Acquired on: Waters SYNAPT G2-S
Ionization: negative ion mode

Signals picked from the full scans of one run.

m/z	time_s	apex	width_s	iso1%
772.604	897	1.0e3	32	71
717.521	897	6.6e2	128	-
694.589	902	1.7e4	14	46
756.617	902	3.9e3	43	54
685.567	902	2.5e3	14	-
782.630	902	2.1e3	32	52
724.596	902	2.1e3	32	54
777.547	902	1.6e3	35	64
748.585	902	9.6e2	26	-
716.579	902	7.7e2	29	-
747.589	905	8.4e2	29	-
747.578	905	7.2e2	52	-
696.603	911	2.9e3	21	48
686.574	911	8.8e2	18	-
740.624	914	3.5e3	29	54
708.603	914	1.8e3	23	47
726.610	914	1.3e3	37	-
730.593	914	1.2e3	29	-
765.523	914	1.2e3	125	-
779.582	914	9.0e2	47	65
738.609	917	3.1e3	29	47
770.632	917	1.8e3	26	57
760.602	917	9.0e2	26	-
692.610	917	7.6e2	23	-
793.597	920	8.7e2	49	65
710.617	923	1.9e3	26	47
808.564	923	1.2e3	134	-
912.533	923	6.5e2	157	-
763.521	926	3.9e3	128	62
754.637	926	2.5e3	29	-
780.650	926	1.0e3	20	47
744.608	926	9.7e2	29	-
452.905	926	8.9e2	46	-
810.658	926	7.9e2	26	-
867.526	926	7.9e2	116	57
797.531	926	6.4e2	93	-
766.522	926	6.2e2	137	-
722.619	931	1.8e3	23	-
752.623	931	1.1e3	38	-
774.618	931	1.0e3	23	62
873.541	931	6.5e2	119	-
807.610	934	1.3e3	26	66
836.669	934	6.4e2	46	-
724.632	937	3.0e3	21	57
784.645	937	2.6e3	23	62
714.603	937	9.6e2	18	-
852.627	937	9.2e2	20	58
788.917	937	9.1e2	95	-
837.416	940	7.9e3	49	53
768.652	940	4.1e3	21	49
724.439	940	2.1e3	12	85
766.638	940	2.0e3	21	58
794.666	940	2.0e3	18	-
798.660	940	1.8e3	18	-
1063.556	940	1.7e3	40	69
758.623	940	1.3e3	24	50
865.523	940	1.3e3	131	77
701.598	940	1.1e3	15	51
753.624	943	1.7e3	18	-
821.626	943	1.5e3	21	52
954.576	943	1.2e3	113	79
736.631	943	1.1e3	18	44
727.611	943	1.1e3	26	-
795.536	943	1.0e3	107	-
737.437	943	7.3e2	32	-
738.646	949	1.9e3	37	37
223.033	949	1.7e3	104	-
808.680	949	9.5e2	17	-
820.677	949	9.3e2	23	-
239.066	949	8.2e2	92	-
812.674	952	2.0e3	17	46
750.645	952	1.9e3	20	49
715.612	952	1.1e3	17	-
835.639	955	8.9e2	29	-
772.640	955	7.0e2	14	-
805.563	959	7.9e3	113	64
822.693	959	1.0e3	17	72
729.627	963	6.8e3	17	52
796.682	963	3.4e3	12	49
752.661	963	3.1e3	17	43
755.638	963	2.6e3	23	62
759.565	963	1.5e3	96	-
786.653	963	9.0e2	12	-
797.536	963	7.4e2	96	-
764.663	966	1.1e3	12	-
781.652	966	1.1e3	17	-
195.073	969	8.5e2	242	-
1027.753	969	8.5e2	15	-
204.976	972	2.0e3	226	-
766.675	972	1.4e3	12	-
717.628	972	1.1e3	12	-
743.640	975	1.8e3	15	60
200.970	975	1.8e3	203	-
778.674	975	1.6e3	12	-
810.695	975	1.4e3	12	-
315.191	975	6.7e2	32	-
294.948	978	7.2e3	203	-
835.553	978	1.8e3	93	58
196.031	978	1.7e3	244	-
833.594	978	1.2e3	111	-
938.764	978	1.2e3	17	-
220.152	978	1.2e3	119	-
832.597	978	9.9e2	98	-
964.773	978	7.1e2	38	-
253.146	978	6.2e2	250	-
757.654	981	3.5e3	11	-
154.983	981	2.6e3	226	-
780.688	981	2.4e3	14	-
784.669	981	1.2e3	14	-
219.180	981	1.0e3	391	-
101.945	981	7.3e2	361	-
325.161	981	6.9e2	236	-
227.133	981	6.3e2	361	-
1055.782	984	1.0e3	20	59
941.573	984	6.5e2	32	-
745.654	988	1.2e3	14	-
269.212	988	9.6e2	280	-
934.769	988	8.9e2	37	-
544.282	988	7.4e2	44	-
834.596	988	7.0e2	107	-
837.556	988	6.7e2	116	-
293.175	991	2.2e4	241	-
878.597	991	4.4e3	101	-
221.159	991	3.0e3	222	-
831.595	991	1.5e3	95	-
89.036	991	1.5e3	119	-
274.981	991	1.2e3	206	-
341.103	991	1.2e3	43	-
211.103	991	1.1e3	78	-
186.046	991	1.1e3	142	-
137.046	991	1.1e3	239	-
193.167	991	1.1e3	66	-
922.638	991	9.8e2	108	-
429.136	991	9.5e2	156	-
237.114	991	9.3e2	194	-
409.297	991	9.2e2	61	-
343.206	991	9.2e2	61	-
295.226	991	9.1e2	283	-
655.380	991	9.0e2	37	-
311.182	991	8.9e2	200	-
377.150	991	8.8e2	41	-
285.206	991	8.6e2	119	-
249.188	991	8.6e2	58	-
135.981	991	8.4e2	125	-
569.305	991	7.8e2	67	-
283.191	991	7.7e2	364	-
351.212	991	7.4e2	271	-
223.989	991	7.1e2	41	-
920.759	991	7.0e2	23	-
295.180	991	6.9e2	235	-
771.667	991	6.9e2	14	-
315.250	991	6.6e2	247	-
315.193	991	6.6e2	55	-
371.234	991	6.4e2	358	-
187.141	991	6.3e2	84	-
277.181	991	6.3e2	286	-
337.232	991	6.3e2	261	-
137.034	995	3.0e3	239	-
277.145	995	1.4e3	216	-
310.171	995	1.4e3	282	-
966.790	995	1.2e3	9	-
948.781	995	1.1e3	12	-
128.046	995	1.1e3	248	-
956.761	995	9.9e2	20	-
187.105	995	8.2e2	384	-
229.094	995	7.9e2	277	-
136.902	995	7.8e2	242	-
401.111	995	7.1e2	218	-
167.116	995	7.0e2	139	-
159.985	998	2.0e3	238	-
250.963	998	1.0e3	203	-
938.753	998	7.6e2	35	-
309.143	1001	2.1e3	236	-
808.715	1001	1.9e3	9	-
936.781	1001	8.1e2	12	-
937.554	1001	7.7e2	119	-
115.932	1004	8.4e3	356	-
962.797	1004	8.4e2	23	79
989.710	1004	7.4e2	125	-
877.595	1007	6.3e3	98	-
879.597	1007	2.3e3	98	40
904.762	1007	1.1e3	18	-
344.128	1007	9.4e2	384	-
379.146	1007	7.2e2	390	-
309.168	1010	7.0e3	294	-
919.636	1010	5.6e3	98	74
294.178	1010	4.2e3	224	13
236.109	1010	4.2e3	203	-
242.179	1010	3.2e3	261	-
723.452	1010	2.3e3	73	45
271.228	1010	2.3e3	254	-
361.156	1010	2.0e3	55	-
873.637	1010	1.4e3	90	68
950.797	1010	1.3e3	11	50
395.232	1010	1.3e3	17	-
544.285	1010	1.2e3	34	-
948.786	1010	1.1e3	20	93
335.218	1010	1.1e3	250	-
807.564	1010	1.1e3	52	-
197.970	1010	9.8e2	242	-
281.175	1010	9.2e2	229	-
291.159	1010	9.0e2	216	-
315.178	1010	8.7e2	198	-
313.235	1010	8.6e2	134	-
397.214	1010	7.7e2	376	-
311.219	1010	7.2e2	154	-
239.063	1010	7.1e2	32	-
980.598	1010	7.1e2	98	69
223.124	1010	6.8e2	55	-
457.298	1010	6.8e2	241	-
181.000	1010	6.3e2	46	-
317.208	1010	6.2e2	53	-
100.945	1013	4.9e3	373	-
977.811	1013	7.8e2	29	-
158.984	1017	1.4e4	247	-
307.153	1017	1.1e3	242	-
920.789	1017	9.6e2	11	-
964.808	1017	8.6e2	26	-
987.708	1020	1.9e3	113	73
156.990	1020	9.2e2	215	-
979.595	1020	8.1e2	95	-
578.835	1020	7.8e2	122	-
990.823	1020	6.8e2	29	-
932.788	1023	1.3e3	20	-
241.147	1023	9.0e2	350	-
236.911	1026	2.4e3	203	-
295.950	1026	1.3e3	203	-
978.821	1026	9.6e2	21	-
1004.838	1026	8.1e2	29	-
239.068	1026	6.4e2	149	-
946.804	1030	7.8e2	21	-
158.901	1036	6.2e2	219	-
960.817	1039	1.0e3	23	62
1059.738	1046	1.1e3	116	88
298.885	1052	9.9e2	210	-
988.842	1052	9.5e2	12	-
340.933	1052	7.7e2	198	-
1102.783	1061	1.6e3	119	-
1048.891	1061	6.7e2	32	-
152.987	1068	1.0e3	215	-
1062.907	1068	8.6e2	20	-
263.166	1068	7.6e2	271	-
1060.894	1068	6.9e2	37	-
1103.783	1071	1.1e3	84	-
180.998	1084	7.1e2	130	-
637.550	1084	6.2e2	93	-
186.121	1087	6.5e2	222	-
1101.781	1090	2.0e3	107	-
940.568	1090	9.4e2	200	-
353.193	1100	1.2e3	468	-
279.232	1100	8.7e2	283	-
194.089	1100	6.4e2	347	-
941.570	1113	6.5e2	15	-
878.597	1113	6.3e2	70	-
139.017	1116	5.6e3	358	9
279.162	1116	1.0e3	364	-
441.284	1116	7.1e2	286	-
695.499	1116	6.5e2	102	-
207.145	1119	1.2e3	355	-
249.152	1119	1.1e3	280	-
121.040	1119	7.4e2	280	-
349.196	1119	6.3e2	98	-
116.933	1122	1.3e3	367	-
134.905	1125	2.0e3	247	-
92.940	1125	8.2e2	184	-
297.018	1125	6.9e2	335	-
219.107	1133	9.3e2	254	-
265.149	1136	1.0e4	390	-
228.907	1136	1.3e3	200	-
179.079	1136	8.3e2	335	-
465.285	1139	2.6e3	90	-
431.170	1139	7.7e2	98	-
212.916	1139	7.2e2	197	-
949.594	1142	1.4e3	82	63
142.990	1142	8.3e2	248	-
250.148	1145	9.3e2	242	-
93.046	1145	7.5e2	229	-
466.288	1148	8.4e2	107	-
296.888	1151	1.4e3	213	-
333.129	1151	1.1e3	258	-
432.849	1151	7.0e2	226	-
201.947	1151	6.7e2	110	-
230.903	1154	9.7e2	181	-
364.869	1154	7.6e2	203	-
170.952	1157	1.8e3	238	-
166.107	1157	1.5e3	296	-
204.946	1157	1.1e3	93	-
162.902	1157	9.0e2	232	-
202.036	1157	8.2e2	254	-
160.901	1157	8.2e2	104	-
568.807	1157	7.9e2	180	-
202.946	1157	7.3e2	75	-
159.903	1157	7.1e2	219	-
500.829	1157	6.7e2	90	-
198.948	1157	6.3e2	69	-
156.904	1157	6.2e2	264	-
238.934	1162	6.1e3	61	-
306.916	1162	5.4e3	35	-
374.897	1162	3.3e3	23	-
102.968	1162	3.0e3	222	-
510.856	1162	2.8e3	20	-
442.876	1162	2.4e3	23	-
240.932	1162	2.2e3	64	-
308.913	1162	2.0e3	35	-
578.836	1162	1.9e3	20	-
646.816	1162	1.2e3	20	-
526.829	1162	1.2e3	17	-
594.809	1162	1.1e3	23	-
662.786	1162	1.1e3	17	-
376.894	1162	1.1e3	23	-
104.965	1162	9.9e2	226	-
129.986	1162	8.9e2	222	-
808.772	1162	8.8e2	14	-
724.822	1162	8.8e2	14	-
714.795	1162	8.6e2	20	-
444.874	1162	8.4e2	20	-
231.935	1162	7.8e2	131	-
730.768	1162	7.8e2	17	-
562.866	1162	7.4e2	14	-
792.800	1162	7.0e2	14	-
512.854	1162	6.8e2	29	-
248.963	1165	3.6e4	17	4
112.997	1165	2.7e4	20	3
316.944	1165	2.3e4	17	6
180.981	1165	1.2e4	20	4
384.924	1165	1.1e4	17	7
452.904	1165	8.2e3	17	9
520.884	1165	5.7e3	17	11
588.862	1165	3.7e3	17	11
468.876	1165	3.1e3	14	-
536.855	1165	3.0e3	17	-
604.835	1165	3.0e3	14	-
332.916	1165	2.5e3	14	-
400.896	1165	2.0e3	14	-
157.021	1165	1.9e3	20	-
264.935	1165	1.6e3	17	-
656.842	1165	1.6e3	17	-
292.985	1165	1.4e3	23	-
672.814	1165	1.2e3	17	-
225.004	1165	1.1e3	315	-
426.908	1165	1.1e3	17	-
740.794	1165	9.8e2	14	-
458.849	1165	8.6e2	23	-
620.807	1165	8.5e2	14	-
552.831	1165	8.3e2	17	-
360.966	1165	8.2e2	20	-
333.932	1165	8.1e2	17	-
290.947	1165	7.4e2	20	-
390.870	1165	7.0e2	17	-
494.887	1165	6.8e2	17	-
322.891	1165	6.7e2	23	-
242.946	1168	2.4e3	34	-
310.927	1168	1.2e3	23	-
362.931	1168	7.9e2	20	-
254.918	1168	7.3e2	12	-
226.970	1171	1.7e3	20	-
378.907	1171	1.2e3	23	-
186.936	1171	8.4e2	12	-
173.039	1174	8.7e2	21	-
